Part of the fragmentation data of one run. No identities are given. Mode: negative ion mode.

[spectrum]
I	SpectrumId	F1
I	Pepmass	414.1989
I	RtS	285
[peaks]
(281.1613, 100)
(299.1609, 85)
(114.0183, 38)
(128.0362, 29)
(131.0427, 29)
(151.0868, 29)
(96.0112, 19)
(130.0906, 19)
(151.0971, 19)
(155.0783, 19)
(257.1624, 19)
(59.0171, 10)
(128.0473, 10)
(129.0621, 10)

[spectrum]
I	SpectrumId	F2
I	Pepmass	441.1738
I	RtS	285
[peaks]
(128.0362, 100)
(148.0469, 33)
(160.0610, 14)
(299.1706, 8)
(299.9707, 8)
(46.9975, 6)
(100.0427, 6)
(281.1637, 6)
(114.0168, 3)
(151.0902, 3)
(210.0334, 3)
(242.0527, 3)
(242.1774, 3)
(246.0214, 3)

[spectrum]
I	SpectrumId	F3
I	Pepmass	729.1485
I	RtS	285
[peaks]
(128.0330, 100)
(331.1012, 60)
(335.0504, 60)
(128.0266, 40)
(148.0417, 40)
(331.0859, 40)
(347.0647, 40)
(129.0318, 20)
(160.0539, 20)
(160.0681, 20)
(258.0351, 20)
(258.0487, 20)
(335.0273, 20)
(343.1023, 20)

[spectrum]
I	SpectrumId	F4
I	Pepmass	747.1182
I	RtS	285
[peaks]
(347.0594, 100)
(258.0306, 75)
(359.0748, 75)
(128.0330, 50)
(148.0400, 50)
(156.9933, 50)
(160.0610, 50)
(349.0753, 50)
(490.8479, 50)
(491.8477, 50)
(150.0385, 25)
(160.0663, 25)
(331.1012, 25)
(335.0453, 25)

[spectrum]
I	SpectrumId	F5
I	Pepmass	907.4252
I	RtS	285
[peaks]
(907.4194, 100)
(877.4159, 60)
(160.0574, 40)
(258.0509, 40)
(847.4095, 40)
(128.0330, 20)
(156.9950, 20)
(228.0600, 20)
(258.0329, 20)
(329.1150, 20)
(347.0594, 20)
(349.0491, 20)
(359.0748, 20)
(453.9830, 20)

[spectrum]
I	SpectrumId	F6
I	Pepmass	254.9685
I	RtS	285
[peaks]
(59.0171, 100)

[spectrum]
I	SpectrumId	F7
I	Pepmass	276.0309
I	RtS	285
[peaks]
(59.0160, 100)
(89.0250, 89)
(46.9956, 23)
(148.0520, 16)
(156.9844, 8)
(255.2281, 8)

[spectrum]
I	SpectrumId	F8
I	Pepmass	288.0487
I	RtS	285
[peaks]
(89.0223, 100)
(128.0361, 51)
(43.0213, 8)
(87.0041, 3)

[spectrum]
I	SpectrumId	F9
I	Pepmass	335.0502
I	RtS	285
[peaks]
(148.0434, 100)
(46.9956, 77)
(100.0385, 10)
(128.0346, 4)

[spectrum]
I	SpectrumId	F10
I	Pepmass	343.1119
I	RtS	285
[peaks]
(128.0361, 100)
(148.0468, 18)
(129.0382, 5)
(46.9985, 3)

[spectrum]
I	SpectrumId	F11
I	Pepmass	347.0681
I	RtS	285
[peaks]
(128.0361, 100)
(46.9946, 44)
(148.0434, 39)
(160.0627, 2)
(100.0385, 2)

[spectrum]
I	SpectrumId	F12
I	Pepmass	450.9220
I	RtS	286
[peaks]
(156.9897, 100)
(59.0138, 69)

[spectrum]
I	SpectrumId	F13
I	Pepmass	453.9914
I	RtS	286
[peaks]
(128.0346, 100)
(160.0609, 59)
(156.9880, 30)
(59.0138, 29)
(258.0374, 7)
(157.9966, 2)

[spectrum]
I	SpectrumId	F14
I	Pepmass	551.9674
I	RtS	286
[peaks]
(160.0592, 100)
(258.0418, 80)
(128.0346, 75)
(156.9897, 72)
(59.0171, 19)
(158.9890, 6)
(157.9966, 5)
(159.9952, 3)
(259.0405, 3)

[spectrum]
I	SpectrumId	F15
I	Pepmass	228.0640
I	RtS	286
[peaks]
(130.0890, 100)
(59.0138, 4)

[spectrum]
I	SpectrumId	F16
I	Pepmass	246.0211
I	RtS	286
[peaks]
(46.9985, 100)
(148.0451, 12)
(100.0399, 6)
(59.0117, 2)

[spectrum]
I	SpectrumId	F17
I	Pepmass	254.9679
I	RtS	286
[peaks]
(59.0138, 100)

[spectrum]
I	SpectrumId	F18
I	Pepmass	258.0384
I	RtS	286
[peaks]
(128.0346, 100)
(59.0138, 8)
(74.0244, 3)

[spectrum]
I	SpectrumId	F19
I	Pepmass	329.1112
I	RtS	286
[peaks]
(128.0361, 100)
(130.0858, 21)
(132.9509, 5)
(59.0171, 4)
(74.0256, 3)

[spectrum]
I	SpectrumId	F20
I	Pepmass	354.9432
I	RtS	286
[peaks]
(59.0138, 100)
(156.9915, 10)
(158.9872, 3)
(61.0200, 2)

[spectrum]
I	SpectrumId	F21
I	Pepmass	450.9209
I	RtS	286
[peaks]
(156.9897, 100)
(59.0138, 65)

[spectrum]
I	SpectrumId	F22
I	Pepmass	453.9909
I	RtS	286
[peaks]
(128.0361, 100)
(156.9915, 74)
(160.0609, 52)
(59.0138, 32)
(157.9931, 6)
(258.0374, 6)
(158.9926, 5)
(159.9934, 2)

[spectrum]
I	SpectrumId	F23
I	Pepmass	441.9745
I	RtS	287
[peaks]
(148.0469, 100)
(141.0150, 10)
(46.9956, 8)
(156.9951, 6)
(59.0149, 5)
(246.0215, 4)

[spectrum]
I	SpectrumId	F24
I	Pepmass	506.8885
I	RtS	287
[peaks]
(148.0469, 100)
(156.9951, 82)
(59.0149, 11)
(214.0541, 11)
(246.0193, 11)
(116.0696, 5)

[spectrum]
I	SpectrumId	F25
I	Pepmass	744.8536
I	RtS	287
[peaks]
(156.9916, 100)
(352.9427, 83)
(254.9702, 29)
(450.9167, 17)
(258.0375, 4)
(160.0628, 3)
(128.0346, 3)
(59.0139, 2)

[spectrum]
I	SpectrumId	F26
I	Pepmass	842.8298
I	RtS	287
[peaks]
(352.9453, 100)
(156.9898, 60)
(450.9196, 51)
(254.9634, 24)
(548.8945, 14)
(354.9386, 4)
(452.9120, 2)

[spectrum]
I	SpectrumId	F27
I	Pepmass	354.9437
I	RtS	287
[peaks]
(59.0139, 100)
(156.9916, 12)
(158.9891, 4)

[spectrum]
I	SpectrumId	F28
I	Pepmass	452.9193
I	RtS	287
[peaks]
(156.9898, 100)
(59.0139, 67)
(158.9926, 26)
(128.0330, 3)

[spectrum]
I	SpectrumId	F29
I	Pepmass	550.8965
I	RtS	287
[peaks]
(156.9898, 100)
(59.0139, 19)
(158.9891, 15)
(254.9657, 3)

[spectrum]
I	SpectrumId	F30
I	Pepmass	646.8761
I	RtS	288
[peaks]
(156.9898, 100)
(254.9679, 18)
(352.9453, 13)
(59.0139, 5)

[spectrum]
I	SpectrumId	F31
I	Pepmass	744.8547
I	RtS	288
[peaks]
(156.9898, 100)
(352.9453, 85)
(254.9657, 36)
(450.9167, 14)
(59.0149, 4)
(353.9439, 2)

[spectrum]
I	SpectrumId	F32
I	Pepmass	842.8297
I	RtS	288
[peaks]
(352.9401, 100)
(156.9916, 53)
(450.9256, 52)
(254.9657, 28)
(548.8912, 12)
(354.9412, 4)
(392.8784, 3)

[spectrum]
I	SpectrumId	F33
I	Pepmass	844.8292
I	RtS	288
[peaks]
(352.9453, 100)
(156.9916, 79)
(450.9137, 58)
(354.9412, 51)
(254.9657, 39)
(452.9150, 32)
(588.8333, 18)
(490.8419, 12)
(548.8912, 12)
(550.8879, 11)
(158.9926, 11)
(353.9466, 5)
(256.9687, 5)
(59.0171, 4)

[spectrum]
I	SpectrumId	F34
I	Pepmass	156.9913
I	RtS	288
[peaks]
(59.0171, 100)

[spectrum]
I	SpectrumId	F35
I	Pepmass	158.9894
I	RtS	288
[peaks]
(59.0139, 100)
(61.0167, 6)

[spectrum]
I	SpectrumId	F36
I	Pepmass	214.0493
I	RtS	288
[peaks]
(116.0711, 100)
(59.0139, 11)

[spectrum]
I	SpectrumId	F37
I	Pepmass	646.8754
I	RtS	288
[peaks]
(156.9898, 100)
(254.9678, 13)
(352.9426, 10)
(59.0139, 4)

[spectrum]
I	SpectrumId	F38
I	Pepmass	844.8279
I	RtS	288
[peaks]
(352.9453, 100)
(156.9898, 59)
(354.9411, 55)
(452.9149, 44)
(450.9165, 40)
(254.9701, 23)
(490.8542, 17)
(588.8229, 16)
(392.8783, 15)
(158.9891, 14)
(550.8878, 11)
(256.9686, 8)
(59.0149, 7)
(548.9042, 6)

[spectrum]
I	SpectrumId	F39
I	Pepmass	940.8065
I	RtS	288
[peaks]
(450.9165, 100)
(352.9426, 77)
(548.8943, 49)
(156.9898, 29)
(646.8656, 18)
(254.9701, 14)
(354.9438, 6)
(452.9238, 5)
(744.8486, 2)
(588.8263, 2)

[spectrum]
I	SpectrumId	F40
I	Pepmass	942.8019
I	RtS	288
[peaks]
(450.9225, 100)
(352.9426, 93)
(452.9298, 64)
(548.8910, 53)
(354.9438, 44)
(156.9915, 42)
(550.8943, 41)
(254.9678, 18)
(648.8828, 18)
(646.8727, 17)
(588.8331, 9)
(686.8257, 6)
(451.9256, 6)
(256.9664, 5)

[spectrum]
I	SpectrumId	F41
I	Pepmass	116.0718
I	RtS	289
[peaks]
(116.0680, 100)

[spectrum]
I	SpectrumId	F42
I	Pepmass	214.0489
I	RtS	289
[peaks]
(116.0726, 100)
(59.0149, 4)

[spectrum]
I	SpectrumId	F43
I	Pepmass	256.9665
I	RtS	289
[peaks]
(59.0139, 100)
(116.0741, 8)
(61.0178, 2)

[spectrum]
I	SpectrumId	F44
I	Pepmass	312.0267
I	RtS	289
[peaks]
(116.0711, 100)
(59.0139, 10)

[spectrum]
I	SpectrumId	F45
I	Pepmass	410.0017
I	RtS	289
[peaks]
(116.0711, 100)
(59.0139, 10)
(214.0499, 7)
(156.9933, 2)

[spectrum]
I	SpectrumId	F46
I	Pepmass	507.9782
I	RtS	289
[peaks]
(116.0711, 100)
(214.0458, 61)
(156.9898, 21)
(59.0139, 9)

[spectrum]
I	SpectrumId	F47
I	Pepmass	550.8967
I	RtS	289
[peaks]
(156.9915, 100)
(158.9908, 19)
(59.0139, 17)
(214.0458, 3)
(116.0741, 3)

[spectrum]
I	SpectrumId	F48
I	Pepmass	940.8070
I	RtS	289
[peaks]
(450.9165, 100)
(352.9453, 72)
(548.8910, 53)
(156.9915, 25)
(646.8691, 21)
(254.9656, 14)
(392.8727, 9)
(744.8640, 3)
(490.8386, 2)

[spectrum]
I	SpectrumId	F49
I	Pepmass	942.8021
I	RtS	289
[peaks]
(450.9195, 100)
(352.9373, 75)
(452.9119, 60)
(548.9009, 40)
(156.9915, 39)
(550.8976, 36)
(354.9385, 34)
(254.9656, 21)
(588.8331, 15)
(686.8184, 15)
(646.8799, 15)
(648.8577, 12)
(451.9196, 8)
(158.9908, 5)

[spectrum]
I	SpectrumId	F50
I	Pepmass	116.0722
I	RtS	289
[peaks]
(116.0741, 100)
(68.0533, 50)

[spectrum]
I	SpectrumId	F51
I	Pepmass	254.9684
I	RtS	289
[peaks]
(59.0139, 100)

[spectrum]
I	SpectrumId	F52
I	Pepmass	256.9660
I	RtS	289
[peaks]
(59.0139, 100)

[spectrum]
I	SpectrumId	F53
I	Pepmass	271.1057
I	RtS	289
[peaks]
(116.0711, 100)
(59.0149, 9)

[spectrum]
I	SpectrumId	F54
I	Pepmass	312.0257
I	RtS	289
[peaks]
(116.0711, 100)
(59.0139, 8)

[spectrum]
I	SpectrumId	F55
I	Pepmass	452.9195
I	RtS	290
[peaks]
(156.9915, 100)
(59.0139, 79)
(158.9891, 25)
(218.0235, 2)

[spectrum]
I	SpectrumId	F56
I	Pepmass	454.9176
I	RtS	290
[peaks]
(156.9898, 100)
(59.0139, 85)
(158.9891, 73)
(157.9931, 6)
(128.0362, 4)
(160.0610, 2)

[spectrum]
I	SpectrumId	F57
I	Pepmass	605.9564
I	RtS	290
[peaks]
(214.0479, 100)
(156.9898, 35)
(116.0726, 35)
(59.0139, 5)
(312.0191, 4)
(254.9723, 2)

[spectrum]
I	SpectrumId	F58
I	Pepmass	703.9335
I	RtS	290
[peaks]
(214.0479, 100)
(156.9898, 33)
(312.0216, 18)
(409.9973, 15)
(116.0741, 12)
(254.9634, 6)
(352.9426, 6)
(59.0149, 3)

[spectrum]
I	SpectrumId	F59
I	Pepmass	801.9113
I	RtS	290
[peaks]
(214.0479, 100)
(410.0001, 74)
(156.9898, 46)
(352.9453, 38)
(312.0216, 28)
(507.9767, 21)
(116.0711, 14)
(254.9678, 11)
(450.9195, 4)
(59.0128, 3)
(411.0079, 3)

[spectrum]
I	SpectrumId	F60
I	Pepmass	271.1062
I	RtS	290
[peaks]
(116.0726, 100)

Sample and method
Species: Homo sapiens
MS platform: ABI Sciex 6600 TripleTOF
Material: Cultured cells
Strain: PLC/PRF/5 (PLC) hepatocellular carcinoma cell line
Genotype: wild type
Run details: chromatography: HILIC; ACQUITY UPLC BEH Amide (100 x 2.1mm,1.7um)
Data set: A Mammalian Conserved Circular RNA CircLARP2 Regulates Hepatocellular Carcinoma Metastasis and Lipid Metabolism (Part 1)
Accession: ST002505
